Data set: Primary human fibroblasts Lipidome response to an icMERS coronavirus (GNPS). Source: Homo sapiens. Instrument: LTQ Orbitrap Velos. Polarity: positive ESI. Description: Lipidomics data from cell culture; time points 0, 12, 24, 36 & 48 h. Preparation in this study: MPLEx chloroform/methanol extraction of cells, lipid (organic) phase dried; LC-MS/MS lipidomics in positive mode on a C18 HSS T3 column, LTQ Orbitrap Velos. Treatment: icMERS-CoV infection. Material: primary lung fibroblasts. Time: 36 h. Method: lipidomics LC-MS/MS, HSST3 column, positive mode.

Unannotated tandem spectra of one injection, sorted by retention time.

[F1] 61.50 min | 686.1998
major, 25-100%: 149.044 167.055 221.084 225.042 239.094 285.009 287.006 299.061 341.017 342.018 343.016 359.028 360.028 361.025 | minor, 0-25%: 227.038 286.009 355.069 357.067

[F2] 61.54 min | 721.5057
major, 25-100%: 184.027 | minor, 0-25%: 185.020 309.383 482.399 579.589 580.690 634.709 648.838 661.729 662.796 663.787 665.094 665.833 676.799 685.815 702.988 703.855 704.829

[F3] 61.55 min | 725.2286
major, 25-100%: 361.328 364.307 365.328 706.776 707.685 | minor, 0-25%: 362.335 594.840 601.694 608.895 627.650 664.745 665.687 666.705 668.644 669.767 681.700 682.702 708.625

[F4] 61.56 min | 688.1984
major, 25-100%: 149.044 221.083 223.079 225.042 343.014 357.067 358.067 359.033 360.028 361.025 362.025 363.023 431.085 433.084 | minor, 0-25%: 227.038 344.015 345.012 432.086

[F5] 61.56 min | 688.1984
major, 25-100%: 430.186 431.162 432.124 433.116 | minor, 0-25%: 283.135 341.027 342.071 343.056 344.055 345.014 355.097 356.113 357.101 358.106 359.095 429.179 447.159 671.480

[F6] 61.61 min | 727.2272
major, 25-100%: 683.623 684.652 708.837 709.813 | minor, 0-25%: 364.419 365.364 414.460 415.447 475.379 585.707 595.837 596.868 609.861 615.625 625.740 667.702 671.727 710.749

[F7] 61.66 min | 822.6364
major, 25-100%: 184.036 681.696 763.706 | minor, 0-25%: 184.893 508.504 510.584 554.433 637.706 639.663 762.684 764.719 779.722 804.861 805.823

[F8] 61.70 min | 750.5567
major, 25-100%: 184.073 626.583 | minor, 0-25%: 93.070 95.085 107.086 119.085 121.100 133.100 145.101 146.982 185.077 186.077 294.314 359.259 361.273 364.262 387.288 390.278

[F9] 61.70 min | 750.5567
major, 25-100%: 184.008 364.266 387.273 390.306 392.325 609.619 626.679 732.648 | minor, 0-25%: 185.126 359.266 361.248 365.282 565.701 607.748 649.837 663.469 692.654 731.794

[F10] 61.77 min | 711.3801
major, 25-100%: 337.341 340.064 692.857 694.242 | minor, 0-25%: 319.343 338.067 370.442 580.782 586.678 587.771 590.692 609.626 612.674 613.724 654.665 655.674 665.621 666.614

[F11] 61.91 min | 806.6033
major, 25-100%: 392.328 415.363 665.683 788.714 | minor, 0-25%: 184.053 361.380 385.271 386.329 387.409 390.353 393.004 418.438 420.357 421.358 422.382 446.379 747.644 763.685

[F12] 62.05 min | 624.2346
major, 25-100%: 149.044 221.084 222.084 225.042 226.042 239.094 240.095 295.102 296.103 299.061 300.061 | minor, 0-25%: 150.043 167.055 281.051 282.051 356.069 369.121 370.121

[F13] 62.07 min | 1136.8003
major, 25-100%: 530.486 545.514 656.917 1093.459 1105.181 1119.181 | minor, 0-25%: 409.427 528.361 620.646 632.819 698.596 798.194 827.867 867.794 1063.255 1091.403 1094.606 1119.985

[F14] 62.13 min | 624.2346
major, 25-100%: 149.044 221.084 225.042 239.094 281.050 295.102 299.061 | minor, 0-25%: 147.065 167.055 207.031 209.011 227.021 285.008 313.113 341.018 355.069 359.027 369.121

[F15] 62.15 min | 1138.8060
major, 25-100%: 532.176 969.032 994.103 1026.100 1037.135 1079.060 1121.148 | minor, 0-25%: 446.311 485.414 500.753 502.156 503.461 513.468 638.852 988.865 1062.016 1102.818 1130.997

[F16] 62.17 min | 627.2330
major, 25-100%: 149.044 151.041 221.084 222.084 223.080 225.042 226.042 227.038 239.094 240.095 241.090 301.058 | minor, 0-25%: 150.043 167.055 228.040 281.050 299.061 300.061

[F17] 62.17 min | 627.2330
major, 25-100%: 610.151 | minor, 0-25%: 221.126 222.109 223.087 295.153 296.159 297.173 298.175 369.196 370.227 371.198 372.189 444.254 445.254 446.220 520.333 571.520 608.601

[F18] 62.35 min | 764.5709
major, 25-100%: 184.073 | minor, 0-25%: 124.999 185.076 186.077

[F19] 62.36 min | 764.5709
major, 25-100%: 184.067 185.045 | minor, 0-25%: 186.067 255.248 256.280 378.394 467.554 491.519 575.753 577.707 579.720 623.699 706.299 706.943 730.018 745.953 746.860 747.875

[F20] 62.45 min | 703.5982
major, 25-100%: 184.053 364.310 365.334 647.518 684.877 685.747 | minor, 0-25%: 184.866 339.341 340.379 390.377 391.367 392.429 393.387 643.583 645.717 667.818 671.737 686.720

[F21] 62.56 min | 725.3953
major, 25-100%: 333.349 351.389 708.279 | minor, 0-25%: 237.209 251.306 340.024 350.206 364.300 594.784 669.684 706.572 709.046

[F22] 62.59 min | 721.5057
major, 25-100%: 183.996 | minor, 0-25%: 184.972 393.436 579.626 580.726 660.850 661.744 663.812 665.639 675.804 676.744 684.931 685.918 686.773 689.663 702.735 703.763 704.801

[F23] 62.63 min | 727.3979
major, 25-100%: 351.370 352.383 709.586 710.530 | minor, 0-25%: 335.405 340.048 341.045 341.991 350.251 454.497 585.759 596.795 667.496 670.736 671.700 707.281 708.657 718.558

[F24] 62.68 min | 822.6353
major, 25-100%: 184.060 | minor, 0-25%: 526.418 536.589 554.553 637.736 639.639 642.775 681.692 762.743 763.682 764.669 779.639 804.852 805.769

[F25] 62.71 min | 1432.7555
major, 25-100%: 637.778 695.195 813.932 1164.365 1319.909 1353.500 1371.269 1414.699 1415.436 | minor, 0-25%: 787.586 793.633 827.145 903.887 997.232 1109.072 1174.990 1343.405 1405.085

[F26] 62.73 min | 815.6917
major, 25-100%: 184.047 | minor, 0-25%: 184.974 186.044 797.823

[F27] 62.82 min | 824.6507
major, 25-100%: 184.067 683.722 765.724 | minor, 0-25%: 185.054 510.512 538.586 641.753 684.832 764.767 781.805 806.325 806.928 807.781

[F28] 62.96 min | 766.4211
major, 25-100%: 184.073 264.268 | minor, 0-25%: 95.085 109.101 116.107 120.966 185.076 186.077 236.236 252.268 282.278 294.317 340.358 586.590 588.604 604.599 625.512 641.601

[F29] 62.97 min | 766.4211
major, 25-100%: 264.249 586.680 604.681 625.578 | minor, 0-25%: 184.096 367.391 378.295 406.348 588.709 641.701 642.703 668.636 707.640 709.377 723.629 747.893 748.824 749.618

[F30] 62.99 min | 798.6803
major, 25-100%: 184.019 309.282 459.401 657.680 739.659 780.822 | minor, 0-25%: 184.891 340.316 525.457 613.629 615.602 618.755 636.796 738.762 740.725 755.646 780.001 781.699

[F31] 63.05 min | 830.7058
major, 25-100%: 668.754 | minor, 0-25%: 184.042 185.110 186.087 446.456 645.744 647.552 650.766 669.413 689.698 707.786 770.794 771.665 772.944 787.718 812.851 813.698

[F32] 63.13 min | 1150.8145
major, 25-100%: 548.518 1133.198 | minor, 0-25%: 431.497 540.479 546.535 628.735 787.464 886.820 895.890 994.962 998.879 1063.163 1075.067 1091.153 1093.059 1097.103 1119.113 1134.041

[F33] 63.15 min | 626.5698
major, 25-100%: 607.857 608.816 | minor, 0-25%: 264.329 296.183 297.272 339.341 341.385 568.682 570.490 590.765 591.679 609.624

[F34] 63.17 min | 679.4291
major, 25-100%: 511.241 | minor, 0-25%: 95.085 96.011 97.101 153.121 184.073 213.876 273.920 280.265 318.320 455.180 493.865 549.311 567.288 592.565 605.373 623.409 661.700

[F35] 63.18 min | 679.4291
major, 25-100%: 567.370 623.464 | minor, 0-25%: 511.315 622.666 624.071 660.800 661.728

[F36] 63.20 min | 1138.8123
major, 25-100%: 1079.305 1107.131 1121.009 | minor, 0-25%: 395.432 433.250 498.408 514.558 556.346 649.617 761.727 771.879 774.775 829.874 884.943 967.948 997.036 1121.710 1122.331

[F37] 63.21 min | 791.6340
major, 25-100%: 184.036 606.621 | minor, 0-25%: 185.037 186.091 605.629 607.390 650.618 667.721 693.714 748.707 773.796 774.950

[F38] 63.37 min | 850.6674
major, 25-100%: 184.048 709.745 790.747 791.753 | minor, 0-25%: 184.837 246.119 538.604 551.570 552.529 665.747 666.759 667.805 710.654 763.631 792.734 831.909 832.904 833.936

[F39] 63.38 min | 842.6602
major, 25-100%: 184.030 | minor, 0-25%: 184.876 504.488 578.617 657.722 659.748 701.857 754.863 755.759 782.808 783.727 784.904 799.776 810.875 823.987 824.905 825.905 833.365

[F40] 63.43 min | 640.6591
major, 25-100%: 622.751 | minor, 0-25%: 284.313 299.357 312.366 478.654 492.665 496.599 506.651 508.654 520.786 522.674 524.660 538.679 552.686 566.720 580.726 604.746 623.842

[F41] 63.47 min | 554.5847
major, 25-100%: 201.147 519.674 536.800 537.685 | minor, 0-25%: 145.073 158.168 173.116 219.123 243.277 255.268 283.282 309.341 478.518 491.802 499.511 501.658 518.822 535.805

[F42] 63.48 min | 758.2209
major, 25-100%: 149.045 184.073 221.084 225.043 281.051 299.061 341.017 355.069 359.028 415.036 | minor, 0-25%: 167.055 239.094 285.009 326.965 344.976 429.088 475.003 503.106

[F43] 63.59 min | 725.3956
major, 25-100%: 333.409 351.385 708.199 | minor, 0-25%: 340.088 352.111 361.338 364.346 365.314 594.804 600.717 601.693 608.868 627.690 651.578 666.668 669.712 706.084 706.867

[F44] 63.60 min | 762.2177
major, 25-100%: 184.080 281.065 282.066 283.070 431.141 505.191 506.224 507.204 | minor, 0-25%: 185.066 284.046 285.064 343.076 429.146 430.136 432.143 433.146 503.187 504.239

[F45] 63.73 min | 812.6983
major, 25-100%: 184.004 627.606 753.687 794.784 | minor, 0-25%: 184.919 208.003 454.344 605.690 607.661 629.628 632.759 650.779 671.755 714.735 725.655 752.833 756.558 795.946

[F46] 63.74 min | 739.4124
major, 25-100%: 365.415 722.277 | minor, 0-25%: 340.051 346.802 366.297 378.349 379.410 608.806 614.696 615.786 622.832 637.643 679.801 680.705 681.769 683.709 720.176 720.996

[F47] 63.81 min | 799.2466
major, 25-100%: 184.017 659.654 781.896 782.945 | minor, 0-25%: 184.982 437.423 548.379 578.709 617.710 657.838 672.399 700.875 712.940 740.628 741.724 755.949 757.796 763.719

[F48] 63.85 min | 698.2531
major, 25-100%: 149.044 221.084 225.042 239.094 281.051 295.102 299.061 | minor, 0-25%: 147.065 167.055 207.031 209.011 227.021 311.294 312.297 313.113 355.069 359.028 369.121

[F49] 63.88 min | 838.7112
major, 25-100%: 184.073 | minor, 0-25%: 125.000 146.981 185.077 186.077 633.578 655.547 655.630 773.538 779.513 779.627

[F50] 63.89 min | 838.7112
major, 25-100%: 653.657 779.704 | minor, 0-25%: 184.013 469.680 655.061 655.741 658.784 676.626 697.738 729.774 761.637 778.960 780.654 791.642 802.812 803.722 820.793 821.809

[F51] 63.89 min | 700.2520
major, 25-100%: 149.045 167.055 221.084 222.084 223.080 225.042 226.042 227.038 239.094 281.051 295.103 299.061 301.058 | minor, 0-25%: 240.095 241.091 283.048 297.100 300.061

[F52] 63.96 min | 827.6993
major, 25-100%: 184.021 686.730 809.851 | minor, 0-25%: 184.830 685.738 767.697 768.772 769.934 809.124

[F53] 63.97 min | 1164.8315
major, 25-100%: 1147.083 | minor, 0-25%: 530.564 537.501 538.526 540.388 543.637 554.295 556.457 557.323 558.565 562.528 576.551 582.636 588.422 841.007 1101.963 1105.175 1133.141

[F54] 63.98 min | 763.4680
major, 25-100%: 184.073 | minor, 0-25%: 100.072 106.881 125.000 146.982 149.044 185.076 186.077 290.858 301.056 389.077 419.038 452.825 595.031 640.597 646.168

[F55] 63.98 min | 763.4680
major, 25-100%: 184.024 390.464 408.448 640.794 747.243 | minor, 0-25%: 184.979 186.059 283.152 285.155 322.033 323.028 378.179 389.481 407.451 507.394 579.672 623.706 745.942

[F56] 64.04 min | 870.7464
major, 25-100%: 184.073 | minor, 0-25%: 95.085 104.106 119.048 123.116 124.999 146.981 163.075 185.076 186.077 220.132 252.268 264.268 282.278 309.277 368.351 369.353 852.809

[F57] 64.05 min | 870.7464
major, 25-100%: 794.827 812.812 | minor, 0-25%: 184.112 614.804 632.738 650.735 685.769 790.469 795.860 807.674 810.852 811.829 813.684 852.028 852.945 853.889

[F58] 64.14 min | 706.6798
major, 25-100%: 184.043 565.661 630.695 648.708 688.827 689.764 | minor, 0-25%: 520.713 579.495 580.524 619.829 645.970 646.776 647.625 649.541 653.806 671.823 674.699 687.864

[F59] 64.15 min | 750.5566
major, 25-100%: 184.073 185.076 | minor, 0-25%: 125.000 186.077 626.584

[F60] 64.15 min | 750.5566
major, 25-100%: 183.996 364.378 390.291 732.728 | minor, 0-25%: 184.963 186.064 359.289 361.315 365.358 387.376 392.406 478.569 518.704 609.644 626.730 694.732 731.951 733.726

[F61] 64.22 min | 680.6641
major, 25-100%: 593.796 604.753 622.727 624.555 662.783 663.805 | minor, 0-25%: 379.454 381.387 383.369 407.438 409.455 575.665 592.734 619.796 623.637 645.028 645.843 662.118

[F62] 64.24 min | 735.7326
major, 25-100%: 184.082 594.739 | minor, 0-25%: 185.027 368.429 369.446 549.923 593.766 630.803 648.707 652.744 653.666 675.767 677.777 691.800 700.840 716.853 717.840 718.773

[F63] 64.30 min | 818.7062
major, 25-100%: 184.073 185.076 | minor, 0-25%: 104.107 124.999 186.077 187.081

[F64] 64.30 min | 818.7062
major, 25-100%: 184.017 185.020 800.862 | minor, 0-25%: 186.031 186.940 309.354 310.326 311.311 633.756 758.764 759.738 798.921 800.094 801.856

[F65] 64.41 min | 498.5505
major, 25-100%: 479.830 | minor, 0-25%: 480.720

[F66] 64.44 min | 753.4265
major, 25-100%: 361.434 379.439 736.352 | minor, 0-25%: 265.268 277.313 340.041 362.367 378.178 392.326 393.396 622.777 697.638 735.137

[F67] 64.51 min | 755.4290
major, 25-100%: 361.435 379.412 380.433 737.902 738.525 | minor, 0-25%: 195.205 238.280 340.071 341.038 342.098 614.766 624.762 695.894 698.655 699.721 719.880 736.074 737.072

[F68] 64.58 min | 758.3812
major, 25-100%: 184.022 281.039 420.380 429.122 503.165 740.834 | minor, 0-25%: 339.370 341.075 355.093 364.325 367.346 392.399 415.138 448.474 640.798 698.874 739.861 741.732

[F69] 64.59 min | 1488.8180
major, 25-100%: 312.358 804.765 877.624 1065.344 1083.182 1109.880 1188.097 1283.334 1295.569 1453.415 1470.351 1471.457 | minor, 0-25%: 861.075 880.184 1135.349 1324.425 1386.401 1401.418

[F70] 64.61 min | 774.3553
major, 25-100%: 184.034 633.739 | minor, 0-25%: 185.117 385.328 390.276 510.482 589.656 632.784 714.826 715.833 731.560 742.884 755.782 756.801 757.835

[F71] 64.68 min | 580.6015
major, 25-100%: 545.675 562.704 563.683 | minor, 0-25%: 123.070 167.109 239.301 256.237 267.293 284.292 313.368 314.335 506.742 522.665 527.659 534.758 544.855 546.617 561.709

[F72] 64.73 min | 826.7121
major, 25-100%: 184.060 685.741 767.673 808.862 | minor, 0-25%: 185.114 641.711 643.747 646.837 664.783 684.755 739.880 766.853 770.659 782.955 783.728 797.455 808.251 809.909

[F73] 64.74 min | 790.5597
major, 25-100%: 184.034 605.608 | minor, 0-25%: 184.999 186.044 312.294 606.576 649.596 666.756 730.844 747.693 771.872 772.814 773.731

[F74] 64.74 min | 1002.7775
major, 25-100%: 184.072 266.989 | minor, 0-25%: 97.899 106.894 118.953 221.246 224.977 265.991 293.354 330.014 352.845 510.250 687.622 695.440 742.260 748.138 755.075 849.597
